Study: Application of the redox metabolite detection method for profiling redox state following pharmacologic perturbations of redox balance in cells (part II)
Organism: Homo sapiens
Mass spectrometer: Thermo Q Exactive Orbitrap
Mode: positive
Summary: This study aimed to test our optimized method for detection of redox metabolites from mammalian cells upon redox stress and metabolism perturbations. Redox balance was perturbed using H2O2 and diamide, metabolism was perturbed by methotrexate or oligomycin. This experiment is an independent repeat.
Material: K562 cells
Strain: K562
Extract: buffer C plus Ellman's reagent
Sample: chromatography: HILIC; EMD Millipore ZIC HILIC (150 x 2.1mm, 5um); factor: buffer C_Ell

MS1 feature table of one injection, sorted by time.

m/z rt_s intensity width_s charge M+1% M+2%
252.997 614 1.2e5 22 - - -
488.357 614 9.4e4 13 - - -
100.039 614 6.6e4 9 - - -
239.031 616 7.4e5 13 - - -
144.065 616 6.3e5 15 - - -
841.104 616 4.7e5 13 - - -
360.149 616 4.1e5 30 1 17 -
791.153 616 2.2e5 13 - - -
417.090 616 1.8e5 17 - - -
175.082 616 1.7e5 11 - - -
106.111 616 1.4e5 22 - - -
176.066 616 1.2e5 9 - - -
646.037 616 1.0e5 13 - - -
82.014 616 9.6e4 22 - - -
528.054 616 7.0e4 20 - - -
151.112 616 5.8e4 28 - - -
630.070 618 1.0e6 17 1 21 -
184.086 618 4.1e5 17 - - -
171.005 618 3.8e5 11 - - -
260.052 618 3.7e5 11 - - -
404.022 618 2.2e5 9 - - -
199.169 618 1.5e5 226 - - -
863.086 618 1.3e5 9 - - -
421.335 618 9.1e4 37 - - -
74.060 618 7.2e4 15 - - -
652.052 621 2.1e5 15 - - -
262.038 621 1.9e5 13 - - -
297.034 621 1.8e5 11 - - -
263.054 621 1.3e5 15 - - -
192.987 621 1.2e5 13 - - -
214.969 621 9.6e4 9 - - -
237.996 621 9.1e4 17 - - -
342.139 621 7.1e4 9 - - -
100.112 621 6.8e4 17 - - -
383.217 621 6.2e4 17 - - -
255.064 623 6.9e5 11 - - -
868.137 623 2.9e5 13 1 32 -
191.066 623 2.8e5 20 - - -
228.195 623 1.8e5 213 - - -
328.011 623 1.0e5 231 - - -
261.155 623 9.2e4 11 - - -
125.090 623 9.2e4 37 - - -
184.090 623 7.2e4 17 - - -
409.183 623 6.8e4 22 - - -
538.163 623 6.5e4 17 - - -
189.134 623 6.2e4 11 - - -
131.162 623 6.1e4 26 - - -
527.051 625 4.5e5 17 - - -
158.165 625 4.2e5 47 - - -
492.008 625 2.9e5 24 - - -
365.105 625 2.6e5 13 - - -
123.074 625 2.3e5 26 - - -
277.046 625 1.2e5 9 - - -
157.074 625 9.3e4 17 - - -
235.169 625 9.0e4 28 - - -
431.383 625 8.5e4 26 - - -
318.129 625 8.2e4 13 - - -
172.152 625 7.7e4 33 - - -
118.079 625 6.2e4 11 - - -
349.054 627 6.3e5 11 - - -
235.092 627 4.3e5 15 - - -
231.026 627 3.7e5 11 - - -
234.077 627 3.1e5 22 - - -
144.982 627 2.8e5 173 - - -
112.112 627 2.2e5 13 - - -
730.237 627 1.4e5 9 - - -
265.099 627 1.3e5 13 - - -
265.097 627 1.3e5 17 - - -
204.134 627 1.3e5 9 - - -
450.018 627 1.2e5 30 - - -
347.166 627 1.2e5 9 - - -
436.074 627 1.1e5 9 - - -
513.976 627 1.1e5 15 - - -
174.998 627 1.0e5 13 - - -
283.122 627 9.8e4 30 - - -
297.084 627 7.3e4 15 - - -
355.068 627 7.2e4 13 - - -
250.051 627 7.0e4 11 - - -
228.037 627 6.6e4 9 - - -
486.026 627 5.0e4 11 - - -
267.107 629 7.5e5 24 1 14 -
129.139 629 7.4e5 13 - - -
232.140 629 4.7e5 11 - - -
137.046 629 2.0e5 13 - - -
263.012 629 1.9e5 11 - - -
255.008 629 1.7e5 11 - - -
293.084 629 1.5e5 9 - - -
233.042 629 1.3e5 13 - - -
464.044 629 1.2e5 11 - - -
371.036 629 1.1e5 11 - - -
267.118 629 9.7e4 22 - - -
203.183 629 9.3e4 215 - - -
664.115 629 8.1e4 22 - - -
400.243 629 8.0e4 9 - - -
208.044 629 7.6e4 20 - - -
236.998 629 7.3e4 11 - - -
290.084 629 7.1e4 9 - - -
111.055 629 6.8e4 15 - - -
576.410 629 5.0e4 9 - - -
187.071 631 2.3e5 15 - - -
241.048 631 1.7e5 13 - - -
233.026 631 1.6e5 17 - - -
318.202 631 1.1e5 11 - - -
274.990 631 1.0e5 15 - - -
261.119 631 9.2e4 11 - - -
285.200 631 8.7e4 22 - - -
139.018 631 6.2e4 9 - - -
149.023 634 6.9e5 528 - - -
142.026 634 2.5e5 17 - - -
276.155 634 2.2e5 15 - - -
287.052 634 1.3e5 13 - - -
164.008 634 1.2e5 11 - - -
248.053 634 6.6e4 9 - - -
253.008 636 5.2e5 20 - - -
190.107 636 4.1e5 198 - - -
97.028 636 2.7e5 15 - - -
184.087 636 9.5e4 11 - - -
304.032 636 9.1e4 11 - - -
380.857 636 9.0e4 15 - - -
332.331 636 7.5e4 15 - - -
263.106 636 6.7e4 15 - - -
237.107 636 6.7e4 11 - - -
310.113 636 6.5e4 9 - - -
950.708 636 6.5e4 15 - - -
353.983 636 6.3e4 9 - - -
464.373 636 6.1e4 15 - - -
338.076 638 6.1e5 13 - - -
142.948 638 5.4e5 17 - - -
184.065 638 4.3e5 22 - - -
176.961 638 3.1e5 17 - - -
261.108 638 2.6e5 15 - - -
243.097 638 2.3e5 13 - - -
276.084 638 2.2e5 9 - - -
262.906 638 2.1e5 15 - - -
213.015 638 1.4e5 17 - - -
332.884 638 1.3e5 13 - - -
218.984 638 1.1e5 45 - - -
203.006 638 1.1e5 13 - - -
139.098 638 1.0e5 26 - - -
775.320 638 1.0e5 15 3 85 -
293.097 638 8.4e4 11 - - -
254.087 638 8.3e4 9 - - -
275.934 638 7.8e4 13 - - -
220.133 638 6.8e4 13 - - -
374.062 638 5.8e4 11 - - -
154.086 638 5.6e4 9 - - -
263.123 638 5.2e4 9 - - -
166.107 638 5.1e4 9 - - -
174.128 638 5.1e4 11 - - -
251.185 638 5.0e4 11 - - -
138.055 640 6.1e5 17 - - -
221.077 640 5.3e5 19 - - -
460.824 640 3.7e5 13 - - -
414.884 640 3.7e5 13 - - -
209.059 640 2.0e5 15 - - -
168.065 640 1.9e5 17 - - -
256.927 640 1.8e5 15 - - -
230.042 640 1.7e5 26 - - -
436.865 640 1.7e5 13 - - -
528.838 640 1.4e5 13 - - -
358.875 640 1.1e5 13 - - -
504.963 640 1.1e5 13 - - -
338.901 640 9.4e4 11 - - -
337.115 640 6.7e4 9 - - -
172.170 640 6.2e4 19 - - -
193.133 640 5.2e4 9 - - -
438.842 642 9.5e5 13 - - -
500.023 642 3.8e5 15 - - -
336.893 642 3.0e5 15 - - -
218.124 642 2.7e5 13 - - -
212.032 642 2.4e5 13 - - -
288.084 642 2.0e5 9 - - -
240.924 642 2.0e5 15 - - -
452.843 642 1.7e5 15 - - -
658.740 642 1.5e5 9 - - -
433.886 642 1.5e5 11 - - -
382.959 642 1.1e5 9 - - -
700.917 642 9.5e4 11 - - -
305.000 642 9.2e4 15 - - -
120.966 642 8.9e4 11 - - -
136.931 642 8.0e4 15 - - -
502.918 642 7.6e4 9 - - -
187.079 642 7.2e4 11 - - -
245.056 644 9.9e5 11 1 6 -
430.861 644 5.5e5 15 - - -
475.095 644 4.2e5 19 1 22 -
357.055 644 3.7e5 11 - - -
482.996 644 3.2e5 17 - - -
306.094 644 2.9e5 24 - - -
196.961 644 2.2e5 13 - - -
638.927 644 1.9e5 9 - - -
260.052 644 1.2e5 17 - - -
660.908 644 1.2e5 9 - - -
267.038 644 1.2e5 9 - - -
462.146 644 1.1e5 41 - - -
278.063 644 9.7e4 17 - - -
401.063 644 9.6e4 9 - - -
402.977 644 9.3e4 9 - - -
376.970 644 9.1e4 9 - - -
88.021 644 8.8e4 9 - - -
